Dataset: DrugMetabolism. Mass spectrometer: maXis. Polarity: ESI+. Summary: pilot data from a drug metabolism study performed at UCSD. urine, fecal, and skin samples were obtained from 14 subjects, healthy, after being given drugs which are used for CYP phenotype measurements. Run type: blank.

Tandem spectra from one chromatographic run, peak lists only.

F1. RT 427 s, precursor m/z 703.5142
(99.0761 0.15), (101.0926 0.21), (108.0810 0.53), (115.0696 0.13), (117.0856 1.00), (137.1035 0.31), (157.1175 0.15), (166.1257 0.35), (175.1305 0.83), (233.1745 0.29), (262.1953 0.15), (291.2182 0.22), (349.2621 0.13), (365.1364 0.17)

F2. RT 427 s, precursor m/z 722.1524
(117.0864 1.00), (137.1065 0.32), (157.1190 0.31), (175.1297 0.93), (233.1691 0.64), (283.2587 0.46), (291.2175 0.42), (305.8704 0.31), (380.2471 0.32), (438.2863 0.48), (467.8046 0.32), (496.3338 0.45), (663.4517 0.41), (664.4537 0.45)

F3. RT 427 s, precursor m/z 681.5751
(137.0969 0.03), (175.1325 0.05), (234.1699 0.03), (261.1341 0.04), (281.1243 0.03), (337.1043 0.49), (337.1765 0.04), (338.1070 0.11), (365.1349 1.00), (366.1392 0.22), (367.3397 0.03), (431.0928 0.03), (588.1567 0.03), (615.0761 0.03)

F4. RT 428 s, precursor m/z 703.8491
(99.0761 0.20), (108.0808 0.39), (115.0711 0.24), (117.0864 1.00), (137.1034 0.39), (157.1182 0.25), (166.1252 0.19), (175.1304 0.71), (195.1479 0.13), (204.1536 0.25), (233.1726 0.41), (291.2168 0.19), (349.2581 0.14), (365.1336 0.21)

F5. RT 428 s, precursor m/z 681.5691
(99.0767 0.04), (117.0871 0.06), (201.0030 0.03), (275.1907 0.02), (290.1581 0.03), (309.2784 0.02), (337.1033 0.43), (338.1054 0.08), (365.1348 1.00), (366.1365 0.27), (367.1407 0.03), (409.2582 0.04), (574.0128 0.03), (681.5638 0.65)

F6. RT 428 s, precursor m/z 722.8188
(99.0753 0.44), (101.0899 0.22), (108.0799 0.37), (117.0853 0.63), (137.1042 0.28), (157.1201 0.24), (166.1239 0.24), (175.1302 1.00), (233.1728 0.52), (438.2890 0.23), (467.8012 0.20), (496.3387 0.26), (621.4176 0.27), (663.4566 0.51)

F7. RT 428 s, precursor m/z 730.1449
(101.0888 0.16), (117.0865 0.57), (137.1027 0.19), (175.1297 0.47), (195.1421 0.20), (233.1731 0.37), (563.3674 0.22), (621.4200 0.27), (725.8173 0.19), (726.1558 0.46), (726.4995 1.00), (726.5951 0.19), (726.8358 0.28), (727.6002 0.17)

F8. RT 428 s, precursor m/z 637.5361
(125.0566 0.09), (224.1676 0.12), (274.8654 0.09), (295.1669 0.11), (325.1968 0.23), (377.4146 0.09), (562.1161 0.09), (594.3686 0.10), (594.8428 0.09), (619.0518 0.09), (634.4127 0.09), (635.3608 0.10), (635.5087 0.09), (637.5372 1.00)

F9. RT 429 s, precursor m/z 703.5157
(87.0381 0.12), (99.0743 0.17), (101.0909 0.12), (108.0809 0.48), (115.0708 0.29), (117.0861 1.00), (137.1027 0.40), (166.1248 0.26), (175.1304 0.64), (204.1495 0.14), (233.1726 0.52), (291.2167 0.19), (365.1372 0.20), (483.3538 0.13)

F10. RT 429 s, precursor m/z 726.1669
(99.0755 0.16), (101.0921 0.11), (108.0800 0.10), (117.0863 0.35), (137.1009 0.13), (175.1310 0.40), (195.1478 0.12), (204.1522 0.14), (215.1421 0.11), (233.1724 0.33), (291.2124 0.10), (663.4518 0.12), (664.4530 0.10), (726.1672 1.00)

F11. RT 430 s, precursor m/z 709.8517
(108.0824 0.76), (117.0860 0.76), (137.1040 0.41), (157.1188 0.34), (166.1237 0.56), (175.1322 0.95), (186.1197 0.46), (233.1752 0.46), (291.2173 0.35), (365.1349 1.00), (389.2505 0.31), (447.2912 0.36), (505.3326 0.30), (707.5801 0.71)

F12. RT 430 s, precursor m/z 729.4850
(99.0740 0.07), (108.0829 0.09), (117.0881 0.07), (175.1307 0.13), (233.1724 0.11), (505.3317 0.06), (563.3690 0.07), (725.4957 0.27), (725.5928 0.08), (725.8317 0.86), (726.1669 1.00), (726.4949 0.28), (726.5967 0.14), (726.8319 0.20)

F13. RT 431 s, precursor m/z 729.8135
(108.0825 0.14), (117.0871 0.17), (166.1223 0.12), (175.1298 0.33), (215.1454 0.12), (233.1726 0.16), (621.4252 0.12), (679.4567 0.12), (725.8319 0.63), (726.1611 1.00), (726.4998 0.71), (726.5912 0.17), (726.8330 0.28), (727.1675 0.14)

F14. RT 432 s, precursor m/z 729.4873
(99.0738 0.07), (117.0861 0.16), (157.1189 0.09), (175.1297 0.10), (233.1739 0.09), (679.4702 0.08), (725.4949 0.27), (725.6038 0.07), (725.8307 1.00), (726.1650 0.92), (726.4977 0.55), (726.5919 0.10), (726.8425 0.13), (727.1702 0.08)

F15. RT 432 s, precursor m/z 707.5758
(99.0749 0.47), (108.0814 0.45), (115.0698 0.36), (117.0869 1.00), (137.1026 0.59), (157.1204 0.32), (166.1259 0.32), (175.1293 0.73), (195.1462 0.30), (215.1476 0.22), (233.1748 0.55), (365.1341 0.36), (447.2961 0.18), (707.5756 0.44)

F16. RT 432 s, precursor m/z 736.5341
(115.0715 0.37), (117.0877 1.00), (175.1279 0.45), (186.1188 0.90), (215.1426 0.53), (233.1728 0.64), (244.1668 0.99), (305.8669 0.33), (331.2302 0.51), (360.2442 0.37), (389.2523 0.51), (467.3101 0.59), (496.3240 0.43), (505.3294 0.64)

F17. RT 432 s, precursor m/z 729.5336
(117.0855 0.13), (166.1252 0.09), (175.1294 0.12), (186.1225 0.08), (195.1469 0.07), (233.1710 0.11), (291.2177 0.07), (447.2917 0.07), (563.3780 0.06), (725.4938 0.17), (725.8298 1.00), (726.1638 0.83), (726.5010 0.36), (726.8303 0.12)

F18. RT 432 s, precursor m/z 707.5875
(87.0381 0.32), (99.0750 0.36), (108.0796 0.38), (115.0712 0.33), (117.0853 1.00), (118.0884 0.21), (137.1028 0.28), (166.1231 0.37), (175.1300 0.95), (215.1482 0.30), (233.1728 0.43), (291.2167 0.27), (365.1377 0.51), (707.5826 0.58)

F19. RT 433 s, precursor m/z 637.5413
(175.1103 0.07), (233.1712 0.08), (262.2123 0.07), (264.1822 0.06), (291.1498 0.06), (309.2693 0.07), (338.0888 0.07), (396.2670 0.07), (471.7549 0.09), (474.9826 0.06), (600.5770 0.13), (607.4350 0.07), (617.4068 0.08), (637.5386 1.00)

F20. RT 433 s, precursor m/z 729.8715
(99.0747 0.12), (117.0861 0.28), (166.1256 0.15), (175.1303 0.11), (233.1722 0.12), (244.1651 0.09), (273.1857 0.09), (291.2150 0.12), (725.8268 0.34), (726.1630 1.00), (726.4974 0.61), (726.5862 0.13), (726.8356 0.18), (727.1750 0.13)

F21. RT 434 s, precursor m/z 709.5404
(99.0746 0.47), (108.0801 0.86), (115.0691 0.35), (117.0858 0.87), (137.1037 0.62), (166.1251 0.54), (175.1308 0.86), (195.1457 0.51), (195.8029 0.33), (215.1490 0.53), (233.1737 0.69), (365.1369 0.77), (621.4144 0.34), (707.5775 1.00)

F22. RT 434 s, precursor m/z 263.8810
(194.0137 0.07), (194.8661 0.07), (203.0780 0.11), (211.9193 0.07), (219.1064 0.08), (228.8897 0.08), (229.8990 0.08), (231.8073 0.08), (233.8989 0.07), (234.9011 0.17), (235.8964 0.10), (245.0780 0.07), (253.9043 0.14), (262.1325 1.00)

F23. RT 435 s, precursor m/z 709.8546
(99.0748 0.36), (108.0798 0.69), (115.0702 0.50), (117.0860 1.00), (137.1040 0.47), (166.1238 0.55), (175.1302 0.76), (195.1467 0.39), (195.8029 0.30), (215.1498 0.30), (233.1724 0.88), (365.1363 0.67), (621.4161 0.34), (707.5793 0.93)

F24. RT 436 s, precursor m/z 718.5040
(117.0856 0.56), (175.1292 0.43), (186.1209 0.38), (233.1709 0.38), (244.1625 0.35), (247.8278 0.44), (248.1640 0.33), (267.1760 0.39), (389.2498 0.37), (438.2880 1.00), (467.3109 0.45), (496.3271 0.47), (525.3523 0.38), (554.3742 0.33)

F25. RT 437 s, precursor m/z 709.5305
(99.0748 0.30), (108.0810 0.57), (115.0693 0.38), (117.0858 0.94), (137.1044 0.86), (157.1182 0.31), (166.1246 0.79), (175.1307 0.81), (186.1205 0.39), (195.1483 0.52), (215.1468 0.51), (233.1751 1.00), (365.1386 0.95), (707.5773 0.97)

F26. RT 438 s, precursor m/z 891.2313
(149.0406 0.22), (167.0546 0.16), (225.0455 0.14), (239.0947 0.47), (299.0632 0.62), (306.2290 0.15), (355.0700 0.70), (356.0665 0.29), (357.0673 0.25), (359.0267 0.32), (429.0918 1.00), (430.0896 0.39), (431.0954 0.29), (503.1048 0.14)

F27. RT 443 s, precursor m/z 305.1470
(94.9642 0.28), (137.0894 0.25), (211.9019 0.35), (228.8603 0.28), (238.8800 0.41), (240.0098 0.33), (254.8891 0.31), (261.8814 0.25), (263.3162 0.26), (280.8997 1.00), (281.8795 0.27), (281.9025 0.39), (282.9032 0.43), (299.9082 0.30)

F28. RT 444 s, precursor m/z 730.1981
(108.0818 0.46), (115.0648 0.23), (117.0849 0.81), (157.1210 0.32), (166.1238 0.35), (195.1445 0.28), (206.1382 0.33), (215.1626 0.24), (233.1762 0.28), (505.3252 0.25), (725.8175 0.24), (726.1625 0.42), (726.4994 1.00), (726.8391 0.36)

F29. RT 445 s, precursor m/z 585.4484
(145.9034 0.14), (149.0534 0.10), (224.1020 0.11), (243.1089 0.12), (248.8512 0.17), (293.0211 0.09), (331.9605 0.13), (425.9169 0.08), (519.4691 0.11), (529.3743 0.11), (541.6758 0.09), (552.2876 0.09), (562.9514 0.12), (585.4448 1.00)

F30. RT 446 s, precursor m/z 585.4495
(108.0800 0.09), (123.0382 0.13), (202.0635 0.12), (218.0540 0.08), (238.0190 0.07), (252.1360 0.11), (290.8258 0.11), (301.2105 0.10), (337.0997 0.24), (488.7130 0.10), (509.7762 0.08), (547.0330 0.09), (562.3569 0.08), (585.4482 1.00)
